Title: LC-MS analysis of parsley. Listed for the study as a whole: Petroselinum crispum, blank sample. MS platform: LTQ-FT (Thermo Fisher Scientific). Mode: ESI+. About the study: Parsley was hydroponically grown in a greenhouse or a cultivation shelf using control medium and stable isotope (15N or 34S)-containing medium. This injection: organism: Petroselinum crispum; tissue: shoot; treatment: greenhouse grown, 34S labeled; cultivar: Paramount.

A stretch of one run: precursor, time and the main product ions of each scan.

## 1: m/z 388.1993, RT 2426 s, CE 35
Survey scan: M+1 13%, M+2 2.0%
(134.930) 27
(148.904) 26
(166.987) 37
(199.064) 19
(207.212) 24
(221.182) 43
(226.237) 100
(243.203) 14
(249.247) 44
(259.127) 22
(270.114) 29
(307.675) 27
(342.139) 75
(344.021) 46
(351.306) 26
(353.143) 29
(355.137) 23
(360.414) 29
(361.076) 17
(369.330) 95
(370.101) 46
(371.180) 68

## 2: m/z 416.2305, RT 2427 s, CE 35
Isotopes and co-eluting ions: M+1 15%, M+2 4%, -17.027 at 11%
(216.123) 16
(335.146) 100
(352.169) 6
(352.874) 28
(381.252) 4
(399.218) 23

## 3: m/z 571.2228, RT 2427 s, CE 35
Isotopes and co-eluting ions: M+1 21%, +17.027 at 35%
(231.027) 33
(248.894) 11
(260.864) 11
(335.050) 11
(371.034) 18
(374.129) 15
(376.855) 34
(389.145) 22
(406.989) 42
(409.383) 14
(424.494) 76
(425.107) 25
(432.240) 11
(438.206) 13
(449.186) 54
(450.258) 100
(452.693) 9
(511.559) 10
(525.138) 10
(535.121) 38
(552.652) 62
(553.314) 28

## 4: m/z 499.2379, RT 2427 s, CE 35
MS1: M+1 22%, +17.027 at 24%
(165.071) 2
(182.196) 11
(183.089) 6
(233.280) 2
(319.071) 12
(326.246) 4
(331.075) 2
(333.314) 4
(335.092) 18
(337.096) 15
(338.791) 3
(368.133) 2
(376.310) 3
(412.855) 2
(455.120) 4
(463.108) 11
(481.142) 100
(482.158) 4
(490.237) 4

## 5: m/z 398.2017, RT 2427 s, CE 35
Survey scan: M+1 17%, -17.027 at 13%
(121.048) 12
(124.882) 12
(255.112) 15
(257.097) 16
(260.295) 14
(264.996) 22
(266.007) 27
(281.142) 12
(289.908) 21
(310.169) 15
(312.145) 13
(320.171) 12
(336.278) 70
(338.871) 11
(340.116) 24
(353.257) 11
(354.161) 28
(355.162) 29
(371.142) 14
(380.193) 100
(382.198) 12
(384.095) 18

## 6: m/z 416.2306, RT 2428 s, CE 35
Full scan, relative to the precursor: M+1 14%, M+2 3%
(158.953) 12
(168.147) 6
(175.975) 10
(203.104) 6
(216.028) 69
(260.163) 6
(286.932) 4
(288.208) 11
(314.063) 5
(330.321) 7
(334.982) 100
(341.201) 5
(352.390) 13
(353.171) 14
(356.083) 6
(370.987) 5
(372.098) 7
(379.318) 6
(388.831) 6
(397.929) 76
(398.788) 5
(399.422) 19

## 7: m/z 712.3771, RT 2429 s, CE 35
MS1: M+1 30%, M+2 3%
(235.033) 7
(278.994) 5
(322.969) 4
(455.197) 6
(497.049) 100
(623.059) 4
(658.980) 14

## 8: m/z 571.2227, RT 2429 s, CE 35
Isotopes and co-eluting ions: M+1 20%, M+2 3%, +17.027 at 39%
(213.073) 12
(231.036) 32
(248.992) 23
(302.895) 26
(308.148) 10
(323.236) 12
(376.891) 60
(388.919) 33
(395.029) 39
(406.305) 18
(406.975) 45
(408.232) 19
(424.304) 25
(424.920) 71
(449.340) 31
(450.239) 73
(517.142) 18
(527.390) 12
(534.733) 22
(535.432) 27
(552.801) 100
(553.583) 22

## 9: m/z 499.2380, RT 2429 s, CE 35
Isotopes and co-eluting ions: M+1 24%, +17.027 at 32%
(182.143) 5
(183.006) 2
(228.983) 3
(319.127) 14
(320.936) 6
(322.754) 3
(333.228) 3
(335.213) 14
(336.197) 3
(336.979) 22
(338.774) 6
(411.092) 5
(425.368) 3
(434.436) 2
(445.094) 5
(450.712) 2
(455.262) 4
(463.278) 15
(481.262) 100
(482.183) 4
(490.305) 10

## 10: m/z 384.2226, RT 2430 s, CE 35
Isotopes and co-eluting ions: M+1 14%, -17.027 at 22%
(147.153) 8
(159.049) 16
(189.850) 32
(204.861) 17
(279.127) 9
(281.896) 10
(282.979) 11
(287.142) 13
(295.165) 25
(296.078) 15
(309.258) 70
(313.108) 25
(322.339) 19
(323.974) 13
(356.284) 17
(362.800) 19
(364.193) 28
(366.237) 100
(367.246) 70
(367.893) 38
(369.158) 15
(369.887) 33

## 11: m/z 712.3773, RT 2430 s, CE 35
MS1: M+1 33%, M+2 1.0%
(235.023) 7
(278.885) 5
(322.945) 5
(366.982) 2
(455.090) 8
(497.047) 100
(623.266) 2
(658.879) 16

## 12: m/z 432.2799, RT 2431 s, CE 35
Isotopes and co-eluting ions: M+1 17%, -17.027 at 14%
(341.218) 5
(415.139) 100

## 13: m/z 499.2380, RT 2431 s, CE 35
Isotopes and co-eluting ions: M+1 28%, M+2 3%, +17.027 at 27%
(160.969) 3
(182.176) 5
(220.018) 2
(302.975) 3
(318.935) 8
(320.391) 3
(321.097) 6
(333.230) 3
(335.098) 13
(337.007) 14
(338.754) 3
(367.122) 2
(441.395) 3
(455.182) 2
(463.019) 4
(481.209) 100
(483.504) 2
(490.240) 4

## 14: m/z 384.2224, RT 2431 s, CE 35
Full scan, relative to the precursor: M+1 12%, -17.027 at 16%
(204.997) 20
(214.922) 25
(278.251) 19
(292.707) 45
(296.358) 35
(305.983) 16
(324.195) 19
(325.943) 16
(338.198) 13
(339.310) 19
(342.353) 20
(347.971) 19
(356.020) 100
(366.153) 65
(369.358) 15

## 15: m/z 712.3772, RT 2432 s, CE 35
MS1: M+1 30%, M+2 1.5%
(235.014) 7
(278.940) 4
(322.990) 4
(455.047) 6
(497.016) 100
(623.161) 2
(658.226) 2
(658.905) 14

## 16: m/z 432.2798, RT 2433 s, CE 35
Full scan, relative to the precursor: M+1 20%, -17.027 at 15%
(341.179) 5
(415.104) 100

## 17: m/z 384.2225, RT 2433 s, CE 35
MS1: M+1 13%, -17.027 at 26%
(199.980) 47
(205.054) 86
(234.809) 27
(246.158) 19
(272.095) 70
(294.752) 35
(295.893) 56
(297.213) 78
(310.216) 23
(314.244) 25
(327.158) 65
(327.905) 58
(338.041) 96
(340.009) 29
(341.420) 27
(343.014) 33
(352.237) 53
(353.286) 27
(355.875) 61
(374.822) 100

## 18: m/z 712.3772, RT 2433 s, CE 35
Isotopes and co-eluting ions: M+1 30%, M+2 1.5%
(234.900) 6
(279.016) 4
(323.087) 5
(454.977) 6
(497.072) 100
(498.197) 14
(623.113) 2
(658.888) 15
(659.937) 4

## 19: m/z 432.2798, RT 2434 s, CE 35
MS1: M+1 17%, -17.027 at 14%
(341.169) 4
(415.125) 100

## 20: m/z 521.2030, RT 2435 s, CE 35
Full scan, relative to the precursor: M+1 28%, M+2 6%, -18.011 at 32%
(162.895) 38
(227.101) 4
(251.075) 5
(268.225) 3
(273.164) 22
(282.946) 3
(305.151) 6
(307.373) 3
(339.297) 7
(340.948) 11
(344.306) 14
(345.184) 100
(359.077) 28
(407.339) 23
(441.666) 3
(445.858) 4
(461.230) 5
(477.268) 8
(485.109) 13
(503.133) 54
(504.223) 9
(510.624) 5

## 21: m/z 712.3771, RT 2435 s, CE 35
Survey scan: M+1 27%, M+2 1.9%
(234.938) 6
(278.890) 5
(323.074) 4
(454.996) 7
(497.039) 100
(498.146) 20
(623.116) 2
(658.389) 6
(658.994) 11
(659.907) 5

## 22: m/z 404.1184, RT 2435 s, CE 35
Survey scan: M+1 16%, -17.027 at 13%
(185.986) 15
(241.241) 20
(242.082) 76
(248.095) 11
(249.010) 14
(252.961) 7
(269.092) 7
(279.333) 12
(283.960) 11
(318.121) 15
(322.019) 44
(342.016) 12
(358.297) 28
(360.260) 16
(368.296) 17
(369.362) 8
(377.403) 51
(385.219) 14
(386.074) 100
(387.179) 13
(390.405) 7
(395.187) 31

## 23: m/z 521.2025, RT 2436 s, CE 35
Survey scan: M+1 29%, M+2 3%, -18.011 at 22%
(163.028) 72
(174.211) 7
(250.889) 15
(273.097) 12
(305.207) 16
(312.929) 11
(323.120) 13
(341.190) 10
(345.134) 100
(359.206) 60
(383.360) 8
(406.172) 13
(407.331) 26
(433.191) 12
(460.722) 8
(461.434) 10
(471.672) 9
(477.330) 17
(503.294) 84
(504.270) 21
(504.971) 13
(512.446) 8

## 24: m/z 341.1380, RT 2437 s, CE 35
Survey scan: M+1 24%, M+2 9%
(132.973) 2
(137.014) 58
(151.090) 4
(161.063) 15
(163.005) 5
(175.097) 39
(177.054) 4
(179.054) 8
(187.124) 6
(217.128) 11
(271.126) 3
(291.145) 26
(295.049) 3
(297.070) 3
(309.197) 35
(311.146) 31
(313.044) 7
(323.171) 100

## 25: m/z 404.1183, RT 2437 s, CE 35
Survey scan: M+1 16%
(127.135) 15
(137.832) 14
(146.121) 7
(235.959) 6
(238.097) 9
(241.135) 51
(249.186) 16
(268.151) 13
(268.989) 13
(301.307) 9
(316.190) 6
(321.274) 11
(326.066) 6
(331.267) 6
(335.926) 6
(345.144) 18
(361.279) 11
(367.434) 9
(376.290) 39
(381.868) 21
(386.189) 100
(389.256) 13

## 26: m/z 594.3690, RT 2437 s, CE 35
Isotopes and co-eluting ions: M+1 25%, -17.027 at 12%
(541.130) 3
(577.215) 100

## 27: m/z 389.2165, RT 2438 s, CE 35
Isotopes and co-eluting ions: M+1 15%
(127.104) 9
(141.114) 15
(188.997) 25
(193.960) 7
(200.942) 8
(209.269) 10
(227.074) 16
(230.886) 6
(255.220) 13
(267.108) 8
(304.254) 7
(316.146) 7
(323.034) 9
(327.274) 100
(343.259) 86
(345.209) 46
(359.126) 6
(361.272) 14
(371.111) 90
(371.781) 8
(374.460) 16
(380.350) 12

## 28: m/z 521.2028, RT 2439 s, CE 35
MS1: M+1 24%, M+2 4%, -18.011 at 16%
(162.931) 71
(217.234) 15
(251.052) 57
(252.252) 17
(273.273) 16
(311.155) 13
(315.224) 12
(323.165) 15
(339.273) 11
(341.190) 13
(345.188) 75
(346.252) 19
(358.317) 46
(359.192) 38
(368.749) 11
(381.197) 16
(389.257) 10
(393.308) 18
(406.274) 13
(407.177) 54
(485.245) 13
(503.211) 100

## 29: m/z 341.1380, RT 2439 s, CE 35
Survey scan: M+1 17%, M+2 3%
(132.992) 3
(137.033) 41
(147.171) 5
(160.973) 20
(163.047) 5
(175.104) 31
(187.067) 6
(217.111) 10
(259.023) 3
(271.117) 3
(291.148) 17
(295.264) 3
(297.327) 4
(298.316) 3
(305.140) 3
(309.173) 34
(311.265) 27
(312.273) 3
(313.218) 7
(323.105) 100
(325.134) 3
(332.878) 3

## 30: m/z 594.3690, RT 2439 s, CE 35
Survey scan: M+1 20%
(541.154) 3
(577.157) 100

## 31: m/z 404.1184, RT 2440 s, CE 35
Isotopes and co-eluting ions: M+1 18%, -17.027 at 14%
(144.840) 9
(181.049) 8
(182.004) 5
(231.258) 14
(248.962) 7
(252.966) 6
(278.191) 17
(282.263) 9
(297.103) 5
(308.017) 10
(313.298) 5
(334.000) 8
(345.294) 19
(348.251) 6
(351.362) 7
(362.394) 7
(363.215) 14
(369.012) 5
(372.388) 9
(381.683) 10
(386.133) 100
(386.750) 43

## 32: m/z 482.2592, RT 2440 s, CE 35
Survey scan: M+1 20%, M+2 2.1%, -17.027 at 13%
(152.893) 21
(171.037) 100
(180.972) 5
(267.283) 5
(275.212) 6
(284.883) 9
(303.237) 13
(320.252) 15
(329.191) 6
(331.219) 7
(332.105) 5
(332.767) 9
(341.091) 10
(350.256) 5
(359.041) 9
(400.851) 9
(418.015) 5
(425.040) 13
(445.971) 19
(446.777) 6
(464.346) 94
(473.415) 5

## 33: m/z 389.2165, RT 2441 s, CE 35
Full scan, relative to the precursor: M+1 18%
(127.072) 14
(147.033) 18
(149.964) 7
(180.928) 6
(191.133) 11
(209.216) 48
(209.915) 11
(227.016) 40
(282.869) 12
(289.275) 7
(314.001) 15
(321.071) 8
(323.304) 19
(327.270) 90
(335.188) 8
(343.216) 82
(345.263) 72
(353.264) 40
(358.324) 14
(361.062) 15
(371.210) 100
(380.813) 8

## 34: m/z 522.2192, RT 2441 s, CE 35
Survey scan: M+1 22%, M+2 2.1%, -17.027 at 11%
(149.078) 4
(162.991) 15
(181.076) 100
(273.227) 4
(289.109) 4
(307.219) 9
(315.059) 5
(324.995) 30
(333.185) 40
(335.225) 7
(342.198) 11
(342.894) 34
(345.300) 5
(346.142) 9
(359.400) 4
(393.253) 4
(406.336) 4
(407.263) 11
(445.083) 4
(487.120) 8
(503.824) 13
(504.531) 19

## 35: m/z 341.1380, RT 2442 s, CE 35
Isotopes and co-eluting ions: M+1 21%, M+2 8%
(121.859) 4
(133.126) 3
(137.010) 34
(147.069) 6
(161.057) 10
(174.950) 24
(179.030) 5
(187.067) 5
(217.065) 7
(253.063) 2
(263.103) 3
(271.218) 3
(279.182) 3
(281.218) 4
(291.108) 19
(295.183) 6
(296.917) 6
(309.098) 34
(311.232) 20
(312.321) 5
(313.101) 4
(323.121) 100

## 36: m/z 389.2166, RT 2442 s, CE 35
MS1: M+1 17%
(127.099) 9
(138.874) 14
(169.170) 16
(173.070) 13
(178.033) 17
(191.196) 14
(194.205) 36
(209.023) 100
(222.269) 13
(227.177) 66
(230.963) 11
(267.134) 11
(285.117) 14
(308.271) 14
(315.155) 12
(329.167) 19
(335.692) 21
(343.159) 93
(345.340) 61
(357.235) 21
(371.371) 79
(375.071) 17

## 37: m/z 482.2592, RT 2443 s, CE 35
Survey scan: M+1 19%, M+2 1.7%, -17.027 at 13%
(171.066) 61
(207.148) 6
(230.782) 5
(257.017) 11
(293.004) 5
(301.940) 6
(302.794) 7
(320.041) 15
(321.172) 6
(332.095) 7
(333.973) 6
(341.266) 5
(358.962) 22
(400.181) 7
(422.400) 12
(424.272) 15
(424.950) 8
(428.340) 6
(446.494) 7
(454.162) 11
(464.104) 100
(464.927) 21

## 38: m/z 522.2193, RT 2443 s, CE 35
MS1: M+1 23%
(149.068) 6
(162.917) 10
(164.053) 8
(181.113) 100
(307.126) 13
(324.333) 6
(325.039) 26
(333.111) 45
(335.277) 6
(342.101) 10
(343.029) 33
(359.110) 9
(360.266) 12
(375.363) 6
(393.392) 9
(407.272) 30
(417.060) 8
(462.202) 7
(486.749) 13
(502.945) 6
(504.180) 41
(505.462) 10

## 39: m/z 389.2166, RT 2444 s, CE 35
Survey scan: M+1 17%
(141.012) 10
(148.975) 24
(173.180) 12
(174.033) 6
(183.135) 10
(191.023) 9
(196.953) 11
(210.033) 30
(215.116) 24
(227.874) 17
(228.974) 17
(284.112) 54
(286.125) 8
(301.195) 17
(319.166) 38
(324.193) 11
(337.248) 43
(344.132) 22
(353.411) 7
(372.041) 100
(376.338) 9
(380.746) 18

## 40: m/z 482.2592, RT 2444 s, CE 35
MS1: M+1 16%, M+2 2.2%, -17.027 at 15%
(152.816) 19
(170.999) 100
(269.274) 8
(275.122) 6
(284.317) 17
(285.074) 11
(303.132) 12
(311.224) 6
(313.805) 7
(315.039) 16
(317.340) 8
(321.206) 22
(332.314) 9
(335.016) 8
(338.834) 6
(359.224) 10
(366.252) 6
(436.977) 16
(438.229) 7
(462.980) 7
(464.237) 83
(464.972) 16

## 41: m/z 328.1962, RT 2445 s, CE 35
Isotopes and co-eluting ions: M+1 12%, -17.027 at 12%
(265.119) 3
(311.114) 100

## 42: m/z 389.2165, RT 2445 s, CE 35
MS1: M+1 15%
(172.891) 8
(194.154) 11
(209.117) 19
(210.196) 14
(232.783) 8
(268.151) 15
(284.271) 39
(286.192) 16
(308.729) 14
(319.005) 38
(337.049) 61
(341.974) 12
(344.206) 8
(345.157) 14
(346.253) 9
(350.376) 16
(354.315) 19
(354.971) 11
(362.667) 17
(372.216) 100
(375.693) 8
(380.708) 27

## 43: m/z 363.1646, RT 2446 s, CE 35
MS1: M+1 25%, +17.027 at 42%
(145.029) 2
(155.058) 5
(182.990) 19
(200.964) 27
(203.213) 3
(241.297) 3
(250.126) 2
(254.230) 3
(255.300) 4
(261.215) 3
(289.010) 3
(298.786) 3
(303.139) 4
(305.195) 10
(317.166) 9
(318.312) 2
(327.369) 5
(333.234) 4
(335.300) 5
(345.143) 100
(348.302) 4
(361.273) 2

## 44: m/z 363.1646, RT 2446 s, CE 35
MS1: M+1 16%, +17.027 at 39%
(164.830) 5
(182.936) 20
(192.971) 3
(201.005) 18
(285.140) 4
(305.354) 7
(317.263) 5
(327.293) 2
(331.222) 3
(345.125) 100

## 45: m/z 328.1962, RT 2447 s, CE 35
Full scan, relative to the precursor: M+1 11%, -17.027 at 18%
(264.981) 3
(311.056) 100

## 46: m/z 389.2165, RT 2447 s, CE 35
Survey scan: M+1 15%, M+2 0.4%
(118.988) 6
(122.898) 4
(148.185) 9
(174.214) 4
(187.167) 8
(189.020) 13
(210.062) 22
(215.961) 4
(220.174) 17
(223.097) 10
(240.757) 18
(267.262) 6
(276.134) 10
(284.074) 32
(318.690) 5
(330.780) 11
(336.883) 12
(357.405) 7
(362.180) 5
(372.057) 100
(373.198) 26
(376.137) 4

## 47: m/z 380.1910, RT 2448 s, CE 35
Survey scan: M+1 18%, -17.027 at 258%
(191.132) 6
(198.106) 15
(204.172) 6
(206.014) 9
(215.079) 10
(219.885) 7
(259.150) 12
(272.332) 7
(304.039) 6
(318.336) 11
(320.221) 50
(322.805) 6
(334.393) 5
(338.317) 22
(339.204) 14
(344.366) 12
(349.351) 19
(351.011) 6
(353.284) 50
(362.094) 100
(365.156) 13
(365.760) 18

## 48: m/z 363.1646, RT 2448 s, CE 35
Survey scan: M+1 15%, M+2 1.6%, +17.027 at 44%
(154.969) 5
(182.980) 27
(201.026) 20
(317.245) 2
(319.088) 7
(327.197) 5
(333.339) 3
(345.150) 100

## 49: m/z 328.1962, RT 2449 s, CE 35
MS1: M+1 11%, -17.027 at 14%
(264.876) 3
(311.041) 100

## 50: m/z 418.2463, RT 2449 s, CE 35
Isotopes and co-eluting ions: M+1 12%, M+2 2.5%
(256.139) 2
(365.013) 100
(382.105) 3
(382.917) 11
(400.197) 4

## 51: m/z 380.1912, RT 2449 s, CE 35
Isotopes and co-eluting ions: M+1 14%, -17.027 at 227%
(212.143) 4
(218.011) 16
(229.196) 3
(230.929) 5
(241.142) 9
(268.325) 11
(283.109) 5
(291.097) 4
(309.048) 6
(320.303) 65
(321.146) 8
(333.820) 8
(334.992) 12
(337.203) 17
(338.125) 34
(344.043) 16
(347.148) 8
(352.020) 8
(353.171) 5
(362.316) 100
(365.109) 9
(366.375) 25

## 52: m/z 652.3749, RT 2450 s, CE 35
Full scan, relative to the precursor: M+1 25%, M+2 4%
(265.071) 2
(385.220) 3
(429.201) 2
(473.165) 100

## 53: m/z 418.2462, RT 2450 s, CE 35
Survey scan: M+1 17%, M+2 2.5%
(365.082) 100
(382.327) 4
(383.036) 5

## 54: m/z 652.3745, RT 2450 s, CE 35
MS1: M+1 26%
(265.119) 2
(309.139) 2
(385.249) 2
(429.204) 2
(473.147) 100

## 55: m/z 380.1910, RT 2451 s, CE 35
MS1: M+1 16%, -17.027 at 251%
(200.923) 12
(206.872) 11
(214.126) 32
(218.056) 12
(228.900) 15
(256.193) 23
(269.264) 14
(275.113) 8
(284.097) 17
(288.070) 11
(306.114) 9
(315.875) 20
(320.139) 51
(336.411) 7
(338.224) 95
(344.121) 49
(345.317) 13
(352.368) 20
(362.372) 100
(363.135) 32
(365.041) 51
(371.441) 39

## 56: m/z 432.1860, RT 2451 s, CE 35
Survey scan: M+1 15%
(145.117) 11
(160.931) 36
(243.133) 17
(269.069) 26
(277.826) 16
(297.345) 18
(302.193) 24
(321.029) 12
(356.298) 15
(362.337) 14
(365.087) 14
(377.839) 9
(378.679) 38
(386.189) 49
(389.144) 31
(391.161) 36
(394.243) 39
(395.337) 13
(402.350) 11
(404.329) 62
(414.377) 100
(415.298) 28

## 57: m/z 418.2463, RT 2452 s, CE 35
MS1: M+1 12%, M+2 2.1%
(365.064) 100
(382.761) 8

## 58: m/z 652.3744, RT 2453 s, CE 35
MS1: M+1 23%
(309.050) 3
(385.236) 3
(429.199) 2
(473.165) 100

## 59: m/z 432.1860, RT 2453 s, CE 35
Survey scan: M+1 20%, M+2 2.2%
(269.272) 21
(278.909) 16
(307.103) 26
(308.156) 34
(331.182) 20
(340.143) 7
(345.098) 17
(354.083) 30
(367.124) 21
(384.300) 8
(388.391) 25
(401.318) 14
(414.018) 100
(414.672) 28

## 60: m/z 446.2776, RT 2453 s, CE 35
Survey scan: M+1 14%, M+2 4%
(146.911) 7
(234.895) 4
(365.127) 100
